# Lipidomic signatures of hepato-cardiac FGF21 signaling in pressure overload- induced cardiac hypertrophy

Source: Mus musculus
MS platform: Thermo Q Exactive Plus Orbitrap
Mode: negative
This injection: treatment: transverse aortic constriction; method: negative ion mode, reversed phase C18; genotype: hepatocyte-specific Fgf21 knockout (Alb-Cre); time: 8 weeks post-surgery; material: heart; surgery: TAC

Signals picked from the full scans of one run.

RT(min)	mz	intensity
7.06	353.201	6.5e4
7.06	399.010	6.4e4
7.07	731.488	1.9e5
7.09	180.988	8.6e4
7.09	513.019	6.7e4
7.09	269.002	5.9e4
7.10	212.849	2.0e5
7.10	787.598	1.5e5
7.10	541.051	7.2e4
7.12	178.858	3.1e5
7.12	179.859	2.1e5
7.12	214.851	1.7e5
7.12	892.389	1.3e5
7.12	245.004	8.8e4
7.12	948.415	7.7e4
7.12	487.021	7.5e4
7.12	349.013	6.9e4
7.12	481.332	6.0e4
7.13	726.646	1.4e5
7.13	230.988	7.2e4
7.14	874.463	2.4e5
7.14	776.543	9.9e4
7.14	906.551	9.7e4
7.14	745.847	7.6e4
7.14	495.028	6.9e4
7.14	309.174	6.9e4
7.16	212.845	8.5e4
7.16	509.044	7.2e4
7.16	591.048	7.0e4
7.16	599.035	6.5e4
7.16	381.020	6.3e4
7.17	790.561	3.2e5
7.17	814.501	2.2e5
7.17	730.619	1.7e5
7.17	186.887	1.3e5
7.17	431.016	9.3e4
7.17	279.164	8.8e4
7.17	609.038	7.6e4
7.17	747.186	6.9e4
7.17	701.584	6.3e4
7.19	894.445	2.7e5
7.19	208.848	1.3e5
7.19	156.065	9.3e4
7.19	327.233	9.0e4
7.19	293.179	8.1e4
7.19	477.018	6.3e4
7.19	661.032	6.2e4
7.19	259.901	5.9e4
7.21	327.181	6.7e4
7.22	725.642	2.4e5
7.22	182.855	2.3e5
7.22	176.858	2.2e5
7.22	791.564	1.5e5
7.22	895.570	1.1e5
7.22	208.848	1.1e5
7.22	211.846	8.8e4
7.22	709.647	8.8e4
7.22	176.857	7.8e4
7.22	313.165	6.4e4
7.24	174.860	3.5e5
7.24	212.849	3.2e5
7.24	210.848	2.2e5
7.24	182.860	2.2e5
7.24	161.912	1.4e5
7.24	216.848	6.6e4
7.24	731.623	6.0e4
7.25	894.566	1.2e5
7.25	864.577	7.2e4
7.25	389.006	6.7e4
7.25	547.022	6.2e4
7.26	838.588	2.5e5
7.26	925.453	1.3e5
7.26	214.846	1.1e5
7.26	1488.043	8.4e4
7.28	876.449	3.0e5
7.28	209.849	2.3e5
7.28	181.856	9.3e4
7.28	954.404	7.4e4
7.28	212.997	6.6e4
7.30	781.503	1.6e5
7.31	297.146	7.1e4
7.32	840.449	2.2e5
7.32	889.453	1.7e5
7.32	747.618	1.0e5
7.32	184.858	1.0e5
7.32	545.025	6.5e4
7.32	673.051	5.8e4
7.34	948.410	2.6e5
7.34	949.411	2.5e5
7.34	206.850	1.8e5
7.34	204.878	1.2e5
7.34	205.877	1.1e5
7.34	208.848	1.0e5
7.34	870.460	7.7e4
7.35	950.410	3.7e5
7.35	944.411	1.7e5
7.35	180.855	1.3e5
7.35	849.585	1.0e5
7.35	397.031	6.4e4
7.37	947.410	2.5e5
7.37	210.848	2.2e5
7.37	179.856	1.4e5
7.37	211.849	1.3e5
7.37	888.451	1.2e5
7.37	527.035	6.9e4
7.39	920.461	2.1e5
7.39	206.878	7.6e4
7.39	911.430	7.4e4
7.39	225.124	5.8e4
7.40	248.826	2.8e5
7.40	836.547	2.5e5
7.40	207.878	1.9e5
7.40	840.517	1.6e5
7.40	201.879	1.2e5
7.40	209.880	8.8e4
7.40	840.622	8.1e4
7.40	293.179	7.9e4
7.41	242.823	3.5e5
7.41	335.857	2.1e5
7.41	861.593	1.1e5
7.41	279.171	9.9e4
7.41	203.877	8.7e4
7.41	208.848	8.6e4
7.41	302.865	7.6e4
7.41	856.599	6.8e4
7.41	279.006	5.9e4
7.41	337.856	5.7e4
7.43	866.593	3.5e5
7.43	734.514	7.3e4
7.43	257.005	7.2e4
7.43	264.991	6.9e4
7.43	220.984	6.2e4
7.44	333.857	2.6e5
7.44	389.006	6.5e4
7.46	334.856	3.1e5
7.46	245.824	2.9e5
7.46	212.997	7.5e4
7.46	183.855	5.8e4
7.47	258.901	2.3e5
7.47	332.856	1.7e5
7.47	862.598	1.3e5
7.47	247.824	9.7e4
7.47	218.129	6.4e4
7.49	1207.769	9.2e4
7.49	804.556	8.8e4
7.50	766.530	2.8e5
7.50	243.953	7.6e4
7.50	259.901	6.4e4
7.52	752.525	1.1e5
7.52	176.858	6.4e4
7.52	870.551	5.7e4
7.53	338.858	1.8e5
7.53	826.562	1.3e5
7.53	304.866	9.2e4
7.53	215.845	6.9e4
7.53	241.825	6.4e4
7.53	897.459	6.2e4
7.53	301.866	6.1e4
7.53	864.449	5.9e4
7.54	761.535	3.7e5
7.54	243.906	1.5e5
7.54	217.878	1.3e5
7.54	212.910	1.2e5
7.54	171.884	9.2e4
7.54	240.911	8.3e4
7.54	875.566	6.7e4
7.54	274.896	5.7e4
7.56	330.858	2.5e5
7.56	198.903	2.4e5
7.56	198.864	1.8e5
7.56	216.853	1.3e5
7.56	183.916	1.3e5
7.56	202.856	8.4e4
7.57	245.895	3.5e5
7.57	913.454	7.6e4
7.59	227.907	1.1e5
7.60	228.905	7.7e4
7.62	226.909	9.4e4
7.62	359.846	8.0e4
7.62	298.867	6.1e4
7.63	226.994	7.3e4
7.64	798.545	2.8e5
7.64	403.022	6.6e4
7.66	778.561	2.6e5
7.66	913.582	9.5e4
7.66	230.988	8.7e4
7.66	319.002	7.3e4
7.66	236.995	6.8e4
7.66	262.995	6.5e4
7.66	385.011	6.2e4
7.66	661.031	5.8e4
7.67	342.856	1.1e5
7.67	383.015	8.5e4
7.67	163.888	6.7e4
7.67	235.145	6.3e4
7.68	842.592	9.3e4
7.69	209.003	7.7e4
7.69	230.988	6.2e4
7.69	715.041	6.1e4
7.72	623.034	7.8e4
